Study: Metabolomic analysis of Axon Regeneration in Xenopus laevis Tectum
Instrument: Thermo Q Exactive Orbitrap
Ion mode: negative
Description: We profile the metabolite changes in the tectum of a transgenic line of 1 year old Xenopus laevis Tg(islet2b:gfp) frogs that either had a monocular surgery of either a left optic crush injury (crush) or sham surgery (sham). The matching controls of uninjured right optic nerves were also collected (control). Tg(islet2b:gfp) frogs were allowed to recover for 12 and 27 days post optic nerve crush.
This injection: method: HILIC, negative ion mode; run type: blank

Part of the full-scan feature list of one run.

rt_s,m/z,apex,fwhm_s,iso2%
437,789.5131,5.8e2,8,-
441,87.7259,1.2e3,14,-
444,102.9556,1.2e4,9,-
444,82.9706,7.2e3,6,-
444,82.9529,4.4e3,6,-
444,92.9268,4.0e3,13,-
444,94.9238,2.2e3,13,-
445,87.7285,7.0e2,14,-
448,132.8668,2.1e4,11,-
448,134.8639,1.2e4,9,-
448,134.8651,7.6e3,8,-
448,174.9554,6.1e3,16,-
448,146.9377,3.3e3,11,-
448,137.0082,3.3e3,8,-
448,240.9287,2.5e3,11,-
448,126.8800,2.4e3,9,-
448,179.9021,2.3e3,11,-
448,296.8906,2.2e3,8,-
448,169.8732,1.9e3,9,-
448,182.8961,1.9e3,11,-
448,247.8903,1.6e3,27,-
448,171.8703,1.5e3,14,-
448,164.9265,1.4e3,14,-
448,288.8591,1.3e3,13,-
448,136.9088,1.2e3,9,-
448,186.8830,1.2e3,8,-
448,325.9067,1.1e3,8,-
448,272.9319,1.1e3,22,-
448,142.9953,1.0e3,14,-
448,400.9097,1.0e3,31,-
448,218.9632,1.0e3,8,-
448,140.9118,9.8e2,24,-
448,145.9408,9.6e2,13,-
448,214.1347,9.0e2,11,-
448,142.9089,8.0e2,16,-
448,159.8443,7.5e2,8,-
448,232.9146,7.1e2,24,-
448,421.2271,6.8e2,24,-
448,237.8613,6.7e2,16,-
448,344.9794,6.4e2,13,-
448,138.8592,6.3e2,17,-
448,189.8575,6.3e2,33,-
448,398.9515,5.9e2,27,-
448,219.0967,5.4e2,13,-
448,68.9944,5.1e2,62,-
448,182.9767,5.1e2,20,-
448,317.9515,4.9e2,22,-
448,381.1604,4.7e2,8,-
450,208.0643,1.6e4,17,-
450,170.8701,1.3e4,11,-
450,172.8672,8.7e3,11,-
450,180.8990,6.4e3,20,-
450,258.9160,6.2e3,11,-
450,210.0614,5.7e3,11,-
450,189.9310,5.5e3,11,-
450,158.8459,5.3e3,27,-
450,92.0058,5.1e3,6,-
450,136.8621,4.8e3,27,-
450,82.9529,3.6e3,6,-
450,248.8871,3.5e3,11,-
450,326.9036,3.3e3,19,-
450,242.9435,2.2e3,11,-
450,235.0836,2.1e3,13,-
450,452.9232,1.4e3,9,-
450,250.8842,1.4e3,27,-
450,87.7294,7.5e2,11,-
450,239.8584,5.4e2,16,-
456,310.9313,6.7e2,27,-
458,190.9279,1.5e4,9,-
458,105.0182,9.1e3,8,-
458,104.9527,7.9e3,13,-
458,92.9268,6.8e3,11,-
458,218.0932,5.1e3,9,-
458,258.9161,4.5e3,14,-
458,94.9239,3.3e3,28,-
458,84.9499,2.9e3,9,-
458,257.9191,2.3e3,19,-
458,158.9903,2.1e3,27,-
458,136.8610,1.8e3,11,-
458,107.9927,1.8e3,11,-
458,205.8393,8.8e2,24,-
458,238.8582,8.7e2,25,-
458,87.7210,5.8e2,13,-
461,146.9377,2.7e3,9,-
461,136.9088,1.1e3,11,-
461,188.9326,1.0e3,25,-
461,520.9105,9.5e2,28,-
461,188.9712,9.4e2,9,-
461,87.7222,8.7e2,11,-
461,211.0648,6.9e2,22,-
466,144.9909,3.7e2,24,-
467,260.9165,6.5e2,22,-
469,789.5016,9.4e2,13,-
470,82.9706,1.3e4,6,-
470,75.0075,1.2e3,31,-
470,442.8944,7.0e2,39,-
470,87.7200,6.0e2,31,-
472,104.9527,4.7e3,14,-
474,344.9793,6.2e2,26,-
475,162.8401,1.4e3,17,-
475,254.9170,1.0e3,27,-
475,364.8781,6.3e2,13,-
475,119.0339,4.9e2,13,-
477,168.8748,8.7e2,23,-
477,91.8757,5.7e2,42,-
477,162.9816,5.0e2,22,-
478,132.8669,1.5e4,6,-
478,190.9279,1.3e4,5,-
478,170.8701,1.1e4,9,-
478,134.8641,9.9e3,13,-
478,92.0058,9.2e3,14,-
478,105.0182,7.8e3,9,-
478,158.8459,7.1e3,5,-
478,172.8672,6.7e3,13,-
478,82.9529,6.6e3,14,-
478,180.8990,6.3e3,5,-
478,174.9554,5.4e3,11,-
478,210.0614,5.3e3,16,-
478,96.9589,5.1e3,11,-
478,164.9468,4.8e3,9,-
478,128.9586,4.7e3,20,-
478,189.9310,4.6e3,13,-
478,172.9406,2.6e3,13,-
478,232.9349,1.7e3,17,-
478,170.8326,1.6e3,17,-
478,235.9260,1.3e3,34,-
478,136.9088,1.3e3,56,-
478,207.8364,1.0e3,23,-
478,205.8393,9.5e2,25,-
478,238.8582,8.3e2,18,-
478,520.9102,8.2e2,9,-
478,189.8576,8.1e2,13,-
478,272.9319,7.7e2,25,-
478,138.8592,7.1e2,26,-
478,237.8614,7.1e2,14,-
478,145.9408,6.8e2,15,-
478,135.9700,6.8e2,36,-
478,216.9092,6.4e2,14,-
478,254.9058,6.1e2,14,-
478,231.9315,5.9e2,15,-
478,105.9593,5.8e2,16,-
478,155.8733,4.4e2,20,-
483,140.9118,9.2e2,35,-
483,186.9289,9.0e2,15,-
483,181.8992,8.8e2,17,-
483,244.9855,8.4e2,42,-
483,168.8355,7.8e2,20,-
483,195.8106,7.7e2,22,-
483,255.8222,7.6e2,15,-
483,286.8619,6.9e2,25,-
483,232.9146,5.5e2,18,-
483,142.9089,4.4e2,15,-
487,154.9179,3.1e3,12,-
487,126.8800,2.3e3,17,-
487,257.8194,7.0e2,25,-
489,87.7200,6.6e2,30,-
490,132.8669,1.5e4,6,-
490,92.0058,5.8e3,5,-
490,82.9529,5.5e3,6,-
490,92.9268,3.4e3,6,-
490,208.9342,3.1e3,6,-
490,93.0066,2.5e3,6,-
490,87.7248,8.0e2,58,-
492,789.4900,9.1e2,33,-
497,132.8668,9.0e3,8,-
498,80.9736,1.9e4,6,-
501,208.0643,2.0e4,11,37
501,132.8669,1.7e4,8,-
501,190.9279,1.1e4,8,-
501,170.9435,1.1e4,9,-
501,82.9529,9.0e3,8,-
501,208.9343,7.5e3,5,-
501,174.9554,6.9e3,8,-
501,238.9316,6.7e3,11,-
501,172.8672,6.4e3,22,-
501,128.9585,6.0e3,8,-
501,189.9310,5.7e3,9,-
501,218.0932,5.0e3,11,-
501,96.9589,4.2e3,9,-
501,93.0067,4.1e3,9,-
501,164.9467,3.6e3,9,-
501,172.9406,3.3e3,9,-
501,160.9146,3.1e3,20,-
501,228.9028,3.1e3,6,-
501,242.9435,2.8e3,24,-
501,210.9313,2.8e3,11,-
501,129.9748,2.7e3,20,-
501,306.9195,2.7e3,17,-
501,240.9287,2.5e3,8,-
501,179.9021,2.4e3,11,-
501,136.8610,2.2e3,28,-
501,164.9266,2.2e3,8,-
501,230.8999,2.2e3,8,-
501,162.9117,2.0e3,11,-
501,296.8905,1.9e3,8,-
501,137.0082,1.8e3,11,-
501,150.8858,1.5e3,31,-
501,374.9069,1.4e3,17,-
501,152.8829,1.4e3,30,-
501,222.9060,1.2e3,8,-
